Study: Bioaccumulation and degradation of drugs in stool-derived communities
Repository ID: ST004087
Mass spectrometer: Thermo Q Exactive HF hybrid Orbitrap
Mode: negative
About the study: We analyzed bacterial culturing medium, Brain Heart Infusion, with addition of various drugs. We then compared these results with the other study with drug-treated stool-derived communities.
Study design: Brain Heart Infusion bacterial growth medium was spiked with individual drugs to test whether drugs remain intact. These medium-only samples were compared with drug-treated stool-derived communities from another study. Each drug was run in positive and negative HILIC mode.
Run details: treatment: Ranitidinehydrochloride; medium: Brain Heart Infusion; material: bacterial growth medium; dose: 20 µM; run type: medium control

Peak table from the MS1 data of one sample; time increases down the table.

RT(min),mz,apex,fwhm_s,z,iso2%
1.58,181.017,3.2e5,8,-,-
1.58,127.000,2.9e5,10,-,-
1.58,187.022,2.6e5,4,-,-
1.58,253.093,2.6e5,5,-,-
1.58,246.067,2.5e5,3,-,-
1.58,292.104,2.2e5,3,-,-
1.58,460.230,1.9e5,3,-,-
1.58,189.040,1.7e5,5,-,-
1.58,155.011,1.5e5,4,-,-
1.59,247.063,1.1e6,3,1,-
1.59,160.061,9.9e5,7,-,-
1.59,101.024,8.4e5,5,-,-
1.59,177.022,8.2e5,8,-,-
1.59,218.960,7.1e5,5,-,-
1.59,191.001,4.2e5,5,-,-
1.59,321.109,4.0e5,6,-,-
1.59,414.188,3.5e5,5,-,-
1.59,446.215,2.9e5,3,-,-
1.59,175.061,2.8e5,5,-,-
1.59,383.144,2.0e5,5,-,-
1.59,138.019,1.8e5,22,-,-
1.59,364.146,1.7e5,6,-,-
1.59,461.087,1.7e5,4,-,-
1.59,381.116,1.6e5,5,-,-
1.59,145.031,1.5e5,5,-,-
1.59,163.006,1.5e5,6,-,-
1.59,324.094,1.3e5,2,-,-
1.59,271.021,1.3e5,39,-,-
1.59,301.012,1.3e5,6,-,-
1.60,61.987,1.0e6,5,-,-
1.60,261.079,2.7e5,5,-,-
1.60,292.997,2.2e5,3,-,-
1.60,80.964,2.2e5,3,-,-
1.60,73.029,1.7e5,5,-,-
1.60,437.241,1.6e5,13,-,-
1.60,137.024,1.5e5,18,-,-
1.60,522.177,1.5e5,4,-,-
1.60,362.149,5.3e5,10,-,-
1.60,130.050,4.4e5,6,-,-
1.60,478.186,3.1e5,4,-,-
1.60,147.026,2.5e5,5,-,-
1.60,327.078,2.0e5,8,-,-
1.60,314.136,1.8e5,10,-,-
1.60,410.134,1.8e5,5,-,-
1.60,437.124,1.3e5,5,-,-
1.61,277.096,1.1e6,8,-,-
1.61,393.134,8.8e5,4,1,-
1.61,469.231,7.8e5,5,1,-
1.61,94.994,6.4e5,22,-,-
1.61,325.081,6.4e5,7,-,-
1.61,242.117,5.8e5,5,-,-
1.61,440.165,4.5e5,5,-,-
1.61,133.079,4.3e5,5,-,-
1.61,372.160,4.3e5,5,-,-
1.61,389.168,4.2e5,5,1,-
1.61,505.228,3.8e5,6,-,-
1.61,341.045,3.2e5,6,-,-
1.61,347.146,2.1e5,4,-,-
1.61,402.188,1.9e5,4,-,-
1.61,174.022,1.8e5,5,-,-
1.61,315.028,1.5e5,9,-,-
1.62,254.089,8.9e5,4,-,-
1.62,279.093,3.9e5,7,-,-
1.62,222.063,3.2e5,5,-,-
1.62,134.483,2.6e5,2,-,-
1.62,242.175,2.0e5,4,-,-
1.62,240.071,1.8e5,3,-,-
1.62,120.814,1.7e5,5,-,-
1.62,371.146,1.6e5,3,-,-
1.62,653.353,1.5e5,4,-,-
1.62,379.118,1.5e5,2,-,-
1.62,139.006,1.3e5,6,-,-
1.62,197.129,1.2e6,6,1,-
1.62,188.056,7.6e5,13,-,-
1.62,60.279,6.7e5,6,-,-
1.62,60.280,6.6e5,6,-,-
1.62,180.052,5.8e5,4,-,-
1.62,376.174,5.1e5,3,-,-
1.62,285.055,5.0e5,5,-,-
1.62,268.105,4.7e5,5,-,-
1.62,387.050,4.6e5,5,-,-
1.62,170.023,4.4e5,4,-,-
1.62,197.042,3.5e5,4,-,-
1.62,133.611,2.4e5,4,-,-
1.62,779.293,2.3e5,3,-,-
1.62,313.131,2.2e5,5,-,-
1.62,527.182,2.1e5,3,-,-
1.62,120.811,1.9e5,4,-,-
1.63,167.056,3.5e5,5,-,-
1.63,614.287,2.8e5,3,-,-
1.63,457.231,2.3e5,4,-,-
1.63,358.162,2.2e5,4,-,-
1.63,339.096,1.9e5,5,-,-
1.63,331.022,1.7e5,11,-,-
1.63,382.048,1.5e5,5,-,-
1.63,403.172,1.5e5,9,-,-
1.63,208.028,1.5e5,6,-,-
1.63,466.133,1.3e5,3,-,-
1.63,359.136,1.3e5,5,-,-
1.64,374.172,3.2e5,5,-,-
1.64,172.020,1.7e5,3,-,-
1.64,312.053,1.7e5,4,-,-
1.64,616.299,1.6e5,4,-,-
1.65,107.035,3.0e5,5,-,-
1.65,395.077,1.9e5,4,-,-
1.65,278.100,1.8e5,10,-,-
1.65,450.188,1.5e5,3,-,-
1.65,224.006,1.5e5,7,-,-
1.65,220.098,4.3e5,6,-,-
1.65,309.107,2.9e5,5,-,-
1.65,273.109,2.8e5,11,-,-
1.66,243.135,4.6e5,6,-,-
1.66,140.035,4.0e5,7,-,-
1.66,237.007,3.1e5,5,-,-
1.66,288.109,2.3e5,5,-,-
1.66,252.088,2.2e5,5,-,-
1.66,529.125,1.8e5,3,-,-
1.66,317.088,1.8e5,4,-,-
1.66,285.019,1.8e5,3,-,-
1.66,349.013,1.6e5,16,-,-
1.66,317.007,1.3e5,9,-,-
1.67,208.061,5.1e5,6,-,-
1.67,299.034,3.6e5,4,-,-
1.67,471.173,3.4e5,3,-,-
1.67,391.136,2.3e5,3,-,-
1.67,233.154,2.2e5,7,-,-
1.67,542.226,2.1e5,3,-,-
1.67,383.991,1.9e5,4,-,-
1.67,373.089,1.8e5,3,-,-
1.67,128.959,1.7e5,9,-,-
1.67,121.297,1.7e5,3,-,-
1.67,468.075,1.5e5,3,-,-
1.67,188.933,1.4e5,20,-,-
1.67,264.063,1.4e5,3,-,-
1.67,121.299,1.3e5,3,-,-
1.67,413.183,3.2e5,5,-,-
1.67,518.226,2.8e5,4,-,-
1.67,361.108,2.6e5,4,-,-
1.67,416.131,1.9e5,4,-,-
1.67,117.038,1.4e5,4,-,-
1.68,495.118,1.0e6,3,1,-
1.68,333.094,9.2e5,4,-,-
1.68,244.059,5.7e5,4,-,-
1.68,379.082,3.5e5,4,-,-
1.68,381.061,3.4e5,5,-,-
1.68,404.131,3.1e5,3,-,-
1.68,459.174,2.9e5,3,-,-
1.68,570.242,2.8e5,3,-,-
1.68,494.122,2.7e5,4,-,-
1.68,361.089,2.4e5,4,-,-
1.68,200.092,1.9e5,12,-,-
1.68,242.000,1.6e5,2,-,-
1.68,82.029,1.4e5,3,-,-
1.69,342.987,1.2e6,4,1,-
1.69,327.024,1.2e6,4,1,30
1.69,110.024,9.0e5,4,-,-
1.69,60.765,7.5e5,4,-,-
1.69,200.056,6.7e5,4,-,-
1.69,136.027,5.7e5,4,-,-
1.69,72.266,5.2e5,4,-,-
1.69,72.268,5.0e5,4,-,-
1.69,452.131,4.3e5,4,-,-
1.69,152.035,4.3e5,5,-,-
1.69,311.050,3.6e5,3,-,-
1.69,421.092,2.3e5,3,-,-
1.69,371.071,2.2e5,5,-,-
1.69,146.045,2.1e5,28,-,-
1.69,181.036,1.9e5,3,-,-
1.69,453.082,1.8e5,3,-,-
1.69,455.252,1.8e5,11,-,-
1.69,517.215,1.7e5,4,-,-
1.69,185.076,1.6e5,3,-,-
1.69,89.263,1.5e5,4,-,-
1.69,487.132,1.5e5,3,-,-
1.69,521.254,1.5e5,3,-,-
1.69,89.265,1.4e5,4,-,-
1.69,184.958,1.3e5,4,-,-
1.69,363.029,1.3e5,8,-,-
1.70,347.073,1.1e6,3,1,-
1.70,448.158,9.4e5,3,1,-
1.70,60.766,7.7e5,4,-,-
1.70,244.082,6.4e5,7,-,-
1.70,339.064,6.3e5,4,-,-
1.70,385.089,4.7e5,3,-,-
1.70,388.993,3.8e5,3,-,-
1.70,405.116,3.8e5,4,-,-
1.70,341.039,3.0e5,3,-,-
1.70,534.294,2.5e5,6,-,-
1.70,165.019,2.4e5,6,-,-
1.70,344.074,2.4e5,4,-,-
1.70,496.158,2.3e5,4,-,-
1.70,389.062,2.2e5,4,-,-
1.70,421.068,1.9e5,4,-,-
1.70,375.116,1.8e5,2,-,-
1.70,360.998,1.6e5,4,-,-
1.70,66.143,1.4e5,2,-,-
1.70,118.040,5.1e5,5,-,-
1.70,260.114,5.0e5,6,-,-
1.70,262.039,4.8e5,6,-,-
1.70,245.114,4.3e5,4,-,-
1.70,92.024,3.7e5,5,-,-
1.70,503.200,3.7e5,3,-,-
1.70,349.127,2.4e5,3,-,-
1.70,234.956,2.2e5,4,-,-
1.70,472.103,2.1e5,5,-,-
1.70,572.257,1.7e5,3,-,-
1.70,153.030,1.5e5,5,-,-
1.70,245.077,1.4e5,3,-,-
1.71,379.101,9.0e5,3,1,-
1.71,435.119,5.8e5,3,-,-
1.71,451.067,5.1e5,2,-,-
1.71,518.145,5.1e5,3,-,-
1.71,489.184,2.4e5,5,-,-
1.71,493.125,2.2e5,4,-,-
1.71,507.140,1.9e5,3,-,-
1.71,133.023,1.6e5,3,-,-
1.71,296.125,1.3e5,6,-,-
1.72,322.105,7.1e5,5,-,-
1.72,141.019,3.4e5,8,-,-
1.72,402.129,3.4e5,2,-,-
1.72,347.111,2.6e5,3,-,-
1.72,235.082,2.0e5,4,-,-
1.72,182.045,1.5e5,2,-,-
1.72,257.006,1.4e5,13,-,-
1.72,508.216,1.4e6,5,-,-
1.72,476.179,7.6e5,3,1,-
1.72,567.196,5.2e5,3,1,-
1.72,169.098,4.8e5,5,-,-
1.72,135.001,4.2e5,6,-,-
1.72,488.179,4.2e5,3,-,-
1.72,490.195,3.7e5,3,-,-
1.72,386.132,3.6e5,6,-,-
1.72,317.978,3.3e5,4,-,-
1.72,335.111,3.1e5,2,-,-
1.72,103.003,2.9e5,10,-,-
1.72,358.198,2.2e5,6,-,-
1.72,244.130,2.2e5,8,-,-
1.72,370.100,2.0e5,3,-,-
1.72,249.019,1.8e5,6,-,-
1.72,441.200,1.5e5,3,-,-
1.72,111.008,1.5e5,4,-,-
1.72,110.786,1.3e5,2,-,-
1.73,191.049,1.1e6,3,-,-
1.73,68.995,1.0e6,11,-,-
1.73,263.071,5.4e5,5,-,-
1.73,305.043,3.2e5,3,-,-
1.73,112.962,3.0e5,5,-,-
1.73,201.033,2.8e5,4,-,-
1.73,276.060,2.7e5,4,-,-
1.73,263.104,2.3e5,5,-,-
1.73,212.069,2.1e5,3,-,-
1.73,187.018,1.9e5,5,-,-
1.73,292.083,1.8e5,6,-,-
1.73,475.159,1.7e5,3,-,-
1.73,214.085,1.6e5,2,-,-
1.73,310.997,1.4e5,4,-,-
1.73,279.060,1.4e5,5,-,-
1.73,323.014,1.3e5,6,-,-
1.73,617.229,1.3e5,6,-,-
1.73,78.275,1.3e5,4,-,-
1.73,520.089,1.3e5,2,-,-
1.73,341.085,1.3e5,5,-,-
1.74,188.002,1.2e6,5,-,-
1.74,541.173,1.2e6,3,1,-
1.74,329.135,8.0e5,5,1,-
1.74,155.082,7.2e5,3,-,-
1.74,201.088,5.7e5,6,-,-
1.74,399.152,5.3e5,3,-,-
1.74,411.153,3.5e5,3,-,-
1.74,383.132,3.5e5,5,-,-
1.74,300.157,3.2e5,3,-,-
1.74,273.146,3.2e5,6,-,-
1.74,540.176,2.8e5,4,-,-
1.74,200.069,2.8e5,3,-,-
1.74,471.185,2.8e5,3,-,-
1.74,413.168,2.8e5,3,-,-
1.74,350.051,2.8e5,3,-,-
1.74,310.551,2.5e5,3,-,-
1.74,204.981,2.4e5,5,-,-
1.74,313.650,2.1e5,4,-,-
1.74,349.075,2.0e5,4,-,-
1.74,243.135,1.9e5,2,-,-
1.74,299.125,1.8e5,5,-,-
1.74,267.010,1.8e5,12,-,-
1.74,116.544,1.5e5,2,-,-
1.74,173.925,1.5e5,7,-,-
1.74,313.013,1.4e5,8,-,-
1.74,216.033,1.4e5,3,-,-
1.74,281.088,1.3e6,6,1,-
1.74,78.025,1.1e6,4,-,-
1.74,78.023,1.0e6,4,-,-
1.74,512.157,8.6e5,3,-,-
1.74,148.043,8.1e5,5,-,-
1.74,458.146,7.6e5,3,-,-
1.74,298.997,6.3e5,4,1,-
1.74,411.225,5.2e5,6,1,-
1.74,167.082,4.5e5,4,-,-
1.74,354.105,4.4e5,5,-,-
1.74,139.051,4.3e5,3,-,-
1.74,408.117,4.1e5,4,-,-
1.74,526.227,4.0e5,3,-,-
1.74,474.094,3.4e5,2,-,-
1.74,412.020,2.8e5,5,-,-
1.74,421.135,2.8e5,3,-,-
1.74,433.134,2.3e5,3,-,-
1.74,312.995,2.1e5,4,-,-
1.74,116.542,2.0e5,2,-,-
1.74,78.274,1.9e5,4,-,-
1.74,299.016,1.9e5,4,-,-
1.74,132.029,1.8e5,5,-,-
1.74,181.061,1.7e5,2,-,-
1.74,331.022,1.7e5,3,-,-
1.74,373.123,1.6e5,3,-,-
1.74,425.143,1.6e5,4,-,-
1.75,321.109,8.6e5,2,-,-
1.75,366.014,7.3e5,5,-,-
1.75,136.991,5.0e5,5,-,-
1.75,509.220,4.0e5,5,-,-
1.75,267.060,3.1e5,5,-,-
1.75,364.067,3.1e5,3,-,-
1.75,281.026,2.2e5,5,-,-
1.75,127.050,2.0e5,4,-,-
1.75,297.055,1.9e5,2,-,-
1.75,190.072,1.8e5,4,-,-
1.75,220.065,1.6e5,5,-,-
1.75,404.088,1.5e5,3,-,-
1.75,595.285,1.5e5,3,-,-
1.75,435.149,1.5e5,3,-,-
1.75,107.035,1.5e5,4,-,-
1.75,174.022,1.4e5,7,-,-
1.76,291.099,9.8e5,3,-,-
1.76,362.092,4.2e5,4,-,-
1.76,328.151,1.6e5,7,-,-
1.76,385.173,1.4e5,2,-,-
1.76,192.033,1.4e5,4,-,-
1.76,183.082,1.3e5,3,-,-
1.77,358.144,4.5e5,4,-,-
1.77,426.244,3.0e5,8,-,-
1.77,202.018,1.9e5,3,-,-
1.77,527.230,1.6e5,4,-,-
1.77,75.008,9.1e5,2,-,-
1.77,328.188,8.8e5,7,1,-
1.77,356.122,3.7e5,6,-,-
1.77,513.214,2.3e5,2,-,-
1.77,290.034,1.6e5,6,-,-
1.77,368.183,1.4e5,6,-,-
1.77,453.211,1.4e5,3,-,-
1.78,376.130,1.1e6,6,-,-
1.78,290.115,6.6e5,3,1,-
1.78,348.178,3.7e5,3,-,-
1.78,336.120,2.4e5,4,-,-
1.78,252.088,1.9e5,5,-,-
1.78,525.215,1.8e5,2,-,-
1.78,128.959,1.3e5,27,-,-
1.79,401.151,4.0e5,8,-,-
1.79,165.077,2.5e5,2,-,-
1.79,360.178,1.7e5,3,-,-
1.79,146.938,1.1e6,43,-,-
1.79,319.078,4.4e5,5,1,-
1.80,162.042,4.3e5,3,-,-
1.80,409.136,2.5e5,5,-,-
1.80,250.057,2.4e5,3,-,-
1.80,204.051,2.1e5,3,-,-
1.80,102.948,2.0e5,11,-,-
1.80,116.045,1.4e5,3,-,-
1.80,404.183,1.3e5,4,-,-
1.81,294.028,2.2e5,4,-,-
1.81,184.074,1.9e5,3,-,-
1.81,433.176,1.6e5,4,-,-
1.81,280.068,1.6e5,3,-,-
1.82,186.113,9.1e5,6,1,-
1.82,165.078,4.9e5,3,-,-
1.82,241.083,4.5e5,8,-,-
1.82,627.276,3.3e5,3,1,-
1.82,170.064,3.2e5,3,-,-
1.82,309.102,2.4e5,6,-,-
1.82,224.114,5.3e5,3,-,-
1.82,142.061,3.8e5,3,-,-
1.82,403.166,3.5e5,4,-,-
1.82,78.283,3.2e5,3,-,-
1.82,78.284,2.8e5,3,-,-
1.83,349.111,1.3e6,6,1,39
1.83,143.045,8.7e5,4,-,-
1.83,245.078,4.9e5,3,1,-
1.83,169.061,1.6e5,3,-,-
1.84,475.187,3.2e5,4,1,-
1.84,197.056,1.7e5,4,-,-
1.84,589.246,1.3e5,3,-,-
1.84,425.241,1.1e6,9,-,-
1.84,184.061,6.7e5,3,1,-
1.84,377.133,2.1e5,3,-,-
1.84,541.246,1.4e5,3,-,-
1.84,173.104,1.4e5,10,-,-
1.84,270.146,1.3e5,15,-,-
1.85,99.044,3.8e5,5,-,-
1.85,174.933,2.6e5,5,-,-
1.85,245.114,2.4e5,5,-,-
1.85,261.088,2.2e5,4,-,-
1.86,745.358,7.7e5,5,1,-
1.86,255.072,5.1e5,3,1,-
